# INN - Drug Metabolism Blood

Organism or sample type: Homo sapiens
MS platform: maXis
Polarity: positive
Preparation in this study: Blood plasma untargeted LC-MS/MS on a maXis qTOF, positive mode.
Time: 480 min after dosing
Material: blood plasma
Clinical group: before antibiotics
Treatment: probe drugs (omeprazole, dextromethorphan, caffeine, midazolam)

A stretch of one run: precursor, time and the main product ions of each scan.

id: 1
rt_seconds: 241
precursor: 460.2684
mz_values: [119.084,135.083,147.072,165.098,213.160,233.899,378.133,415.216,417.234,428.322]
intensity_values: [100.0,15.6,16.2,22.5,11.6,10.9,13.9,34.8,11.6,44.4]

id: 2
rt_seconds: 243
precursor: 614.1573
mz_values: [201.044,332.169,462.198,498.145,557.125,557.165,571.162,572.147,573.150,574.154]
intensity_values: [15.5,16.7,16.3,36.2,22.0,100.0,17.1,63.4,31.7,24.0]

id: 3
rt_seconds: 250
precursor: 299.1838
mz_values: [137.132,155.096,185.921,233.901,237.893,253.878,259.885,261.222,262.231,299.183]
intensity_values: [8.0,9.6,6.6,7.3,9.9,7.7,8.9,7.5,6.8,100.0]

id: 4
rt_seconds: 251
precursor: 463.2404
mz_values: [141.017,191.107,192.109,205.119,217.119,236.212,287.202,395.820,422.838,426.896]
intensity_values: [11.4,14.4,11.7,11.4,15.0,14.4,100.0,12.2,11.7,11.7]

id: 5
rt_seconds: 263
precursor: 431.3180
mz_values: [133.105,162.912,189.162,203.147,317.249,331.265,394.938,395.292,414.311,431.322]
intensity_values: [7.2,10.0,7.9,7.5,12.1,7.7,7.2,45.3,13.9,100.0]

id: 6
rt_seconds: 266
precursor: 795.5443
mz_values: [136.078,262.251,427.724,455.486,463.882,493.025,618.280,661.547,792.588,795.546]
intensity_values: [9.7,9.7,9.7,20.1,9.2,9.5,9.5,9.2,9.2,100.0]

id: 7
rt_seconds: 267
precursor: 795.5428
mz_values: [187.194,201.121,240.137,486.691,585.050,686.975,713.422,742.424,791.627,795.544]
intensity_values: [11.1,8.8,8.8,9.3,15.3,11.8,10.6,11.1,10.6,100.0]

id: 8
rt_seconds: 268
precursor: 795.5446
mz_values: [265.028,327.085,549.904,664.245,684.376,756.293,760.415,765.973,774.575,795.540]
intensity_values: [9.9,9.2,9.4,17.3,8.7,9.4,9.0,15.9,17.7,100.0]

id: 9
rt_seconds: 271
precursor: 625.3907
mz_values: [245.942,362.273,413.972,540.004,621.919,621.951,622.029,622.966,623.033,625.389]
intensity_values: [2.4,3.4,2.5,5.3,3.0,3.1,100.0,3.4,25.0,3.4]

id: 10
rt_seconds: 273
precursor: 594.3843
mz_values: [173.010,184.074,293.209,337.270,460.758,510.431,533.876,542.748,552.747,594.378]
intensity_values: [6.0,100.0,6.5,15.2,6.1,6.3,6.1,7.7,6.3,42.9]

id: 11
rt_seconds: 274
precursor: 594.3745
mz_values: [155.015,180.990,184.075,185.079,337.277,442.197,491.506,542.981,581.003,594.374]
intensity_values: [9.4,5.7,85.4,9.6,18.0,5.5,5.5,7.1,5.7,100.0]

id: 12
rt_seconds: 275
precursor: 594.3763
mz_values: [184.073,185.078,251.998,264.097,301.146,320.888,337.268,398.736,400.335,594.378]
intensity_values: [100.0,7.2,4.0,3.9,4.2,4.9,7.3,4.5,4.7,75.4]

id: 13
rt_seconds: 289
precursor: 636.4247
mz_values: [184.075,185.075,193.161,283.127,421.212,427.222,498.598,598.222,633.445,636.427]
intensity_values: [100.0,11.1,8.7,12.4,8.9,13.9,9.2,9.7,8.9,99.0]

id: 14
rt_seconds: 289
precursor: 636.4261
mz_values: [184.074,185.077,239.999,291.278,304.926,320.776,457.051,569.789,573.311,636.431]
intensity_values: [100.0,13.2,7.4,7.0,7.2,7.4,7.8,7.0,11.5,62.4]

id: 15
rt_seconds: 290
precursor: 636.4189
mz_values: [184.075,203.180,219.116,275.133,309.167,329.238,422.297,506.091,571.937,636.421]
intensity_values: [63.6,8.5,7.8,8.7,14.3,7.4,9.6,9.1,8.7,100.0]

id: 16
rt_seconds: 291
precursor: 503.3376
mz_values: [139.988,195.140,283.187,360.120,387.321,423.208,500.785,501.334,501.377,503.334]
intensity_values: [12.0,12.8,15.7,12.8,12.6,12.3,12.8,23.3,13.6,100.0]

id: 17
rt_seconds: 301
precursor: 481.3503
mz_values: [137.132,151.108,339.246,340.254,347.255,447.338,465.365,467.369,479.359,481.350]
intensity_values: [4.9,6.3,28.5,6.6,5.3,5.4,6.2,9.7,14.5,100.0]

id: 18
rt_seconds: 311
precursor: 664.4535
mz_values: [184.073,220.188,282.970,293.195,440.751,489.393,623.305,629.271,661.465,664.456]
intensity_values: [100.0,6.1,4.5,4.6,4.5,4.8,5.1,4.8,4.9,70.0]

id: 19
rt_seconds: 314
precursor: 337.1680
mz_values: [170.995,185.014,189.006,191.002,199.005,211.028,225.042,227.038,335.151,337.166]
intensity_values: [15.8,16.3,16.6,10.4,16.1,12.0,18.3,10.3,13.4,100.0]

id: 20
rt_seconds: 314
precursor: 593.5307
mz_values: [81.070,262.068,264.235,279.233,313.293,315.173,341.251,575.524,576.529,593.532]
intensity_values: [6.9,6.1,7.5,12.5,6.7,6.2,11.6,39.1,16.8,100.0]

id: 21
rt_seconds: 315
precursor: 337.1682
mz_values: [165.022,170.996,185.011,189.004,199.030,225.044,239.059,253.074,335.156,337.169]
intensity_values: [12.6,16.9,24.9,17.9,13.7,31.8,16.4,15.2,15.6,100.0]

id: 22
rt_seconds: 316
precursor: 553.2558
mz_values: [188.147,239.171,243.013,279.235,319.247,496.353,550.638,551.374,551.620,553.256]
intensity_values: [8.1,19.0,7.4,8.1,9.6,9.4,12.3,7.8,11.2,100.0]

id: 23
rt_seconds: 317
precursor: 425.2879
mz_values: [105.070,358.761,370.323,377.348,380.809,387.324,387.923,422.344,423.324,425.285]
intensity_values: [5.6,6.0,6.0,6.2,6.4,6.1,4.9,6.2,5.2,100.0]

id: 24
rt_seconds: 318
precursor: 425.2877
mz_values: [109.100,123.114,233.896,251.193,263.124,319.270,388.334,405.330,406.346,425.290]
intensity_values: [8.9,8.7,9.6,8.9,12.6,9.1,10.7,18.5,8.7,100.0]

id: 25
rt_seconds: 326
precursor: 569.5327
mz_values: [282.301,283.280,310.329,311.308,525.314,549.448,551.517,566.573,567.391,569.531]
intensity_values: [2.3,4.9,3.2,5.9,3.1,2.6,7.1,4.3,2.2,100.0]

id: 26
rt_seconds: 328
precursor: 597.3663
mz_values: [93.071,279.229,373.188,391.197,392.203,393.195,394.196,577.542,595.551,597.368]
intensity_values: [12.5,11.6,18.9,38.9,22.7,21.9,11.2,27.0,100.0,18.4]

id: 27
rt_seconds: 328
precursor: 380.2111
mz_values: [143.000,174.993,185.009,213.048,337.167,339.183,341.185,357.194,358.205,359.198]
intensity_values: [22.1,24.9,31.9,27.7,58.3,100.0,26.5,91.4,22.3,49.8]

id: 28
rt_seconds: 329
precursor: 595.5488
mz_values: [133.102,389.338,391.205,392.217,557.463,577.538,578.535,579.533,593.475,595.549]
intensity_values: [5.1,4.0,5.4,5.0,5.3,13.7,6.2,4.3,4.1,100.0]

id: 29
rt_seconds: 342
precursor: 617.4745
mz_values: [212.912,253.075,315.139,327.956,335.214,337.235,340.253,540.009,615.462,617.474]
intensity_values: [4.3,3.3,5.0,2.7,6.3,5.6,3.8,5.0,100.0,82.1]

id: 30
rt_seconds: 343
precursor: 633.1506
mz_values: [223.062,281.050,299.141,355.934,356.069,357.065,373.104,397.191,447.145,633.151]
intensity_values: [7.6,6.0,9.0,6.5,8.8,7.1,9.1,6.8,6.0,100.0]

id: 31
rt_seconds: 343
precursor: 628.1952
mz_values: [223.064,266.994,281.052,297.089,331.101,355.071,371.102,372.110,429.093,446.120]
intensity_values: [34.2,47.3,35.4,35.4,83.9,86.0,100.0,35.1,38.1,28.9]

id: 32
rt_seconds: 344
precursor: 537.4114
mz_values: [233.040,256.267,261.141,283.265,321.245,339.249,340.260,535.388,535.456,537.412]
intensity_values: [4.3,9.0,6.9,4.9,7.1,24.7,10.1,4.3,5.6,100.0]

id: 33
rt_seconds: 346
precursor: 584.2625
mz_values: [227.118,271.107,271.144,286.132,287.134,297.125,299.140,300.143,301.145,584.263]
intensity_values: [1.2,1.3,1.4,15.7,2.5,2.4,100.0,16.6,2.1,28.0]

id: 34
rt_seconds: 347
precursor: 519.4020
mz_values: [239.162,240.167,303.228,304.224,377.267,391.361,503.412,505.425,517.392,519.405]
intensity_values: [100.0,11.6,17.3,2.8,9.1,2.9,2.6,2.5,9.0,70.4]

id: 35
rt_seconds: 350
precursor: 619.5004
mz_values: [290.926,337.234,338.239,339.252,457.990,540.017,587.407,601.426,616.463,617.477]
intensity_values: [8.2,31.3,8.6,15.2,6.3,7.1,5.1,5.2,5.1,100.0]

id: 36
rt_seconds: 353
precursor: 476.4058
mz_values: [80.946,134.023,155.180,266.006,282.178,311.934,417.258,432.900,474.291,476.401]
intensity_values: [6.3,6.3,6.9,5.7,6.3,6.3,6.3,9.6,8.1,100.0]

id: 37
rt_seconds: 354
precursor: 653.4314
mz_values: [230.045,371.171,373.188,389.186,391.203,392.199,393.182,651.342,651.426,653.429]
intensity_values: [14.7,22.1,50.6,22.7,100.0,31.6,18.4,14.7,49.7,49.1]

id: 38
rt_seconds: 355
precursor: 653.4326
mz_values: [371.179,373.185,375.182,376.187,389.183,391.201,392.199,393.197,651.405,653.424]
intensity_values: [10.9,23.9,14.1,18.9,11.7,100.0,12.7,44.2,10.3,30.3]

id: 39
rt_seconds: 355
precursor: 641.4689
mz_values: [229.068,282.272,308.875,359.226,361.232,580.331,584.588,638.407,639.459,641.468]
intensity_values: [12.0,9.1,13.7,22.3,69.7,11.7,9.7,14.6,27.7,100.0]

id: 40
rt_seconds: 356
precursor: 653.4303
mz_values: [371.174,373.187,375.186,389.189,391.200,392.201,393.194,635.415,651.403,653.426]
intensity_values: [9.2,32.0,9.7,8.4,100.0,16.3,34.8,6.8,10.0,39.9]

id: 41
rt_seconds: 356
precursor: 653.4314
mz_values: [303.086,371.176,373.188,391.200,392.199,393.200,620.432,621.445,651.411,653.430]
intensity_values: [9.2,9.2,50.0,100.0,20.6,54.2,9.5,11.2,12.5,61.9]

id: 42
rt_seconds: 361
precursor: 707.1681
mz_values: [184.073,223.065,225.042,372.081,489.104,607.393,705.499,705.539,705.618,707.166]
intensity_values: [12.2,8.0,4.6,4.1,4.3,3.2,3.3,3.6,3.8,100.0]

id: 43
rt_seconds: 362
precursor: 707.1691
mz_values: [184.076,223.058,300.083,355.072,357.069,371.101,373.091,430.094,447.120,707.170]
intensity_values: [5.1,2.6,3.2,5.4,3.5,2.6,3.2,4.5,3.7,100.0]

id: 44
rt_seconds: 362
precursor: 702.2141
mz_values: [184.080,281.055,297.083,299.065,355.068,356.070,359.025,371.101,429.092,445.122]
intensity_values: [35.9,39.7,37.8,41.6,67.3,43.8,37.5,100.0,35.5,31.7]

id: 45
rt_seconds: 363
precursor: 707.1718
mz_values: [184.073,240.098,355.066,371.099,447.125,559.517,643.443,663.445,704.533,707.169]
intensity_values: [9.4,3.9,7.6,7.5,5.6,4.0,5.2,4.0,5.2,100.0]

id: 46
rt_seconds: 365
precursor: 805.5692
mz_values: [184.075,333.167,361.245,374.008,384.867,573.385,621.479,745.493,746.478,805.560]
intensity_values: [100.0,5.1,5.7,5.4,5.1,4.6,9.7,8.8,13.9,23.4]

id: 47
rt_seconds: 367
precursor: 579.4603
mz_values: [171.123,253.107,435.350,543.484,546.486,551.315,559.475,560.490,561.484,579.465]
intensity_values: [12.3,14.6,12.7,25.0,15.6,14.6,28.9,24.0,40.6,100.0]

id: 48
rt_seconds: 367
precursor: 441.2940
mz_values: [162.908,184.890,264.933,306.145,306.895,315.890,338.346,341.303,365.879,441.298]
intensity_values: [10.3,11.7,11.4,10.3,11.7,16.2,8.3,10.0,7.6,100.0]

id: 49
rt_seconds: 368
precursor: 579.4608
mz_values: [199.078,268.822,282.276,432.821,436.376,543.477,544.473,577.417,577.491,579.456]
intensity_values: [12.9,13.5,18.2,13.8,19.8,20.4,23.0,13.8,22.0,100.0]

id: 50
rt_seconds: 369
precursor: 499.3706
mz_values: [126.028,201.985,213.235,284.821,285.814,332.849,343.161,462.280,497.381,499.367]
intensity_values: [11.9,12.2,10.7,11.6,20.1,10.4,10.1,9.8,11.3,100.0]

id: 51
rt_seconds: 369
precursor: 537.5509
mz_values: [80.950,254.253,281.294,282.279,283.283,299.306,300.311,489.797,499.377,535.437]
intensity_values: [9.1,5.4,43.4,100.0,24.8,61.2,15.1,10.9,9.2,8.5]

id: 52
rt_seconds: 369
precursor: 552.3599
mz_values: [140.960,165.130,187.045,190.899,211.252,385.177,395.343,501.473,547.344,550.624]
intensity_values: [11.8,11.8,12.3,17.8,12.0,12.6,13.9,12.3,15.4,100.0]

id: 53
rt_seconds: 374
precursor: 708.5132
mz_values: [439.202,495.275,551.327,552.347,607.397,608.391,663.456,664.465,665.458,708.519]
intensity_values: [31.8,24.0,37.8,21.2,35.4,33.4,100.0,48.6,15.0,23.8]

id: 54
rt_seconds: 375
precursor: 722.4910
mz_values: [190.931,216.924,495.264,551.324,607.388,663.463,664.458,665.468,685.435,686.436]
intensity_values: [2.6,3.1,7.5,5.8,4.2,11.5,7.6,3.1,100.0,29.3]

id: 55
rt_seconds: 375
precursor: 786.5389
mz_values: [124.087,184.074,185.072,216.000,366.040,551.327,663.422,782.568,783.578,784.574]
intensity_values: [9.3,100.0,9.5,3.3,3.7,6.0,5.6,24.6,11.9,4.8]

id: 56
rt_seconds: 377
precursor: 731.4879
mz_values: [184.074,352.916,561.452,616.634,664.185,686.437,687.444,688.451,689.459,731.496]
intensity_values: [5.4,5.7,5.9,6.2,5.7,55.0,100.0,8.1,9.2,10.7]

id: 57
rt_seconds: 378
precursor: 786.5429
mz_values: [124.088,184.074,185.071,552.331,607.381,621.669,663.465,782.565,783.570,784.572]
intensity_values: [22.8,100.0,7.8,3.7,4.6,3.9,5.5,13.8,15.6,5.9]

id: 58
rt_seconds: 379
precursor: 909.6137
mz_values: [124.086,158.022,247.167,248.173,518.979,680.234,687.440,905.504,906.485,906.834]
intensity_values: [22.5,13.2,100.0,15.7,10.5,10.5,10.5,10.8,14.5,13.2]

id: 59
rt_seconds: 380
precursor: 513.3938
mz_values: [82.944,140.895,175.035,183.053,284.816,285.198,344.781,361.155,511.280,513.388]
intensity_values: [18.4,8.2,10.1,9.3,29.3,8.8,12.6,9.6,8.5,100.0]

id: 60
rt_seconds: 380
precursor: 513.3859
mz_values: [180.110,182.902,256.261,318.156,378.810,453.939,455.027,503.383,510.428,513.388]
intensity_values: [10.8,10.4,24.0,10.4,10.8,11.4,40.5,13.3,12.7,100.0]

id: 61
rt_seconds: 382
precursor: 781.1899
mz_values: [184.073,185.080,284.981,355.071,371.104,372.098,429.097,431.093,503.098,781.187]
intensity_values: [93.6,5.0,4.9,7.0,10.8,7.4,5.4,6.4,7.3,100.0]

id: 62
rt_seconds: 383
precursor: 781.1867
mz_values: [184.074,299.065,355.068,357.069,361.027,371.103,372.106,373.099,445.121,781.191]
intensity_values: [32.3,5.9,5.2,5.2,7.7,9.7,11.2,7.3,6.3,100.0]

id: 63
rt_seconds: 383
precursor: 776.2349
mz_values: [267.000,281.049,285.008,299.059,355.067,356.065,357.059,371.101,372.100,429.083]
intensity_values: [44.3,36.1,40.6,44.0,84.5,40.9,38.5,100.0,42.3,26.5]

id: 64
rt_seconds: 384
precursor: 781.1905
mz_values: [184.074,185.074,223.068,298.084,299.062,357.074,370.360,372.103,431.090,781.187]
intensity_values: [80.0,5.5,6.4,4.5,5.7,5.1,4.0,7.3,4.2,100.0]

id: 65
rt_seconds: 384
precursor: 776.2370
mz_values: [166.068,206.902,297.079,299.074,355.068,371.104,372.101,430.089,445.119,503.115]
intensity_values: [24.5,24.0,28.0,32.0,100.0,75.0,29.0,27.0,43.0,24.0]

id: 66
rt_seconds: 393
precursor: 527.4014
mz_values: [190.903,191.904,192.939,235.037,342.777,356.363,468.809,524.229,525.265,527.402]
intensity_values: [64.0,9.8,12.0,10.8,12.3,13.2,12.3,13.5,14.5,100.0]

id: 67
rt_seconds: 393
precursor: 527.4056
mz_values: [107.966,140.900,147.114,190.903,191.903,208.912,216.921,226.956,344.866,527.408]
intensity_values: [7.3,6.9,11.2,55.0,6.7,22.3,9.8,9.2,7.5,100.0]

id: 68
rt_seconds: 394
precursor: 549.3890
mz_values: [180.879,192.905,205.047,218.896,265.189,280.897,284.815,305.139,546.410,549.388]
intensity_values: [39.5,39.5,39.5,43.4,42.1,69.7,68.4,38.2,71.0,100.0]

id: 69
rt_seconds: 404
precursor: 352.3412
mz_values: [75.026,80.948,137.059,216.922,231.219,315.195,329.325,330.330,348.333,352.340]
intensity_values: [9.1,15.7,9.9,15.1,13.2,11.0,100.0,15.7,14.3,30.2]

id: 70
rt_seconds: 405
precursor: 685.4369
mz_values: [280.822,287.099,351.006,394.151,530.750,548.988,555.364,670.560,683.443,685.439]
intensity_values: [6.6,5.7,5.1,6.3,5.1,5.3,5.4,5.6,5.3,100.0]

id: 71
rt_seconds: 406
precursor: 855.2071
mz_values: [190.901,223.073,318.983,355.072,359.024,360.027,372.094,373.075,445.121,855.208]
intensity_values: [11.9,10.1,9.5,29.1,10.3,13.5,14.3,11.0,22.3,100.0]

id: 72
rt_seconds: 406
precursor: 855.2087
mz_values: [197.973,281.053,355.073,356.071,357.072,364.021,372.103,373.104,445.119,855.206]
intensity_values: [5.2,5.2,12.2,21.1,6.9,5.1,16.0,14.7,5.6,100.0]

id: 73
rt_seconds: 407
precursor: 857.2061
mz_values: [355.075,371.103,381.907,390.109,447.104,469.327,674.234,853.882,855.210,857.206]
intensity_values: [9.4,9.9,6.2,7.1,6.2,6.6,6.8,6.3,100.0,66.3]

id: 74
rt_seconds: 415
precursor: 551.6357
mz_values: [197.962,243.943,254.242,272.833,298.357,310.138,383.087,386.993,489.917,551.634]
intensity_values: [23.0,19.1,24.0,21.3,55.2,20.2,18.6,20.2,19.1,100.0]

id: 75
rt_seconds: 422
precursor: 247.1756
mz_values: [80.945,107.966,124.086,135.972,148.088,165.116,190.121,206.140,212.879,245.077]
intensity_values: [4.9,4.1,100.0,4.1,4.7,3.8,3.5,14.1,5.7,3.4]

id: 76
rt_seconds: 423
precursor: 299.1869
mz_values: [173.017,180.047,184.890,186.223,241.122,277.900,299.183]
intensity_values: [5.1,6.5,7.7,10.1,6.5,5.7,100.0]

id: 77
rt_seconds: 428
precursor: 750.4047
mz_values: [120.967,160.202,226.953,269.097,399.111,681.963,709.378,710.382,711.379,712.380]
intensity_values: [11.5,14.2,23.9,12.7,11.5,13.9,100.0,96.1,75.8,22.1]

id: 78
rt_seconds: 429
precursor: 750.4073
mz_values: [195.104,262.039,333.059,343.768,352.908,559.513,709.385,710.385,711.374,712.375]
intensity_values: [8.6,10.7,8.8,8.6,8.4,8.8,100.0,97.1,70.1,16.6]

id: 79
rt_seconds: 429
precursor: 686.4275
mz_values: [175.032,226.954,283.259,298.029,344.419,351.962,352.895,420.899,645.983,684.372]
intensity_values: [58.6,100.0,63.8,74.2,62.1,67.2,60.3,62.1,60.3,69.0]

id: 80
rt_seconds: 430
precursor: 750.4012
mz_values: [284.903,342.865,693.357,708.317,709.379,710.386,711.374,712.388,713.388,715.439]
intensity_values: [4.2,5.1,5.1,4.0,100.0,30.4,46.1,16.3,4.7,5.7]

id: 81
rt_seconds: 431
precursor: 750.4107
mz_values: [80.942,216.924,218.921,226.959,254.823,653.317,709.379,710.383,711.383,712.382]
intensity_values: [5.3,4.8,4.6,5.1,5.8,4.3,100.0,51.7,43.8,22.8]

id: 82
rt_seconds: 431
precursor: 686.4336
mz_values: [80.949,161.013,216.922,226.953,355.087,366.864,461.336,625.023,645.262,686.439]
intensity_values: [19.6,19.1,21.6,36.8,17.2,18.6,17.2,18.1,20.6,100.0]

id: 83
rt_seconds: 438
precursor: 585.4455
mz_values: [82.946,128.953,223.039,236.884,243.937,305.850,310.836,385.802,401.738,585.448]
intensity_values: [9.2,10.1,13.6,9.8,13.0,11.6,11.3,12.1,15.0,100.0]

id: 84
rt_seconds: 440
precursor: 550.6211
mz_values: [82.946,90.974,107.970,216.924,226.952,267.029,282.800,302.983,490.988,550.626]
intensity_values: [7.0,7.4,7.4,12.3,7.0,8.9,8.7,7.0,7.0,100.0]

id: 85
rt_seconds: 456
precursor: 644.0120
mz_values: [236.839,426.292,488.665,548.175,556.675,574.715,581.622,584.894,612.069,644.014]
intensity_values: [9.8,9.5,8.9,10.1,11.0,10.7,9.2,8.9,8.9,100.0]
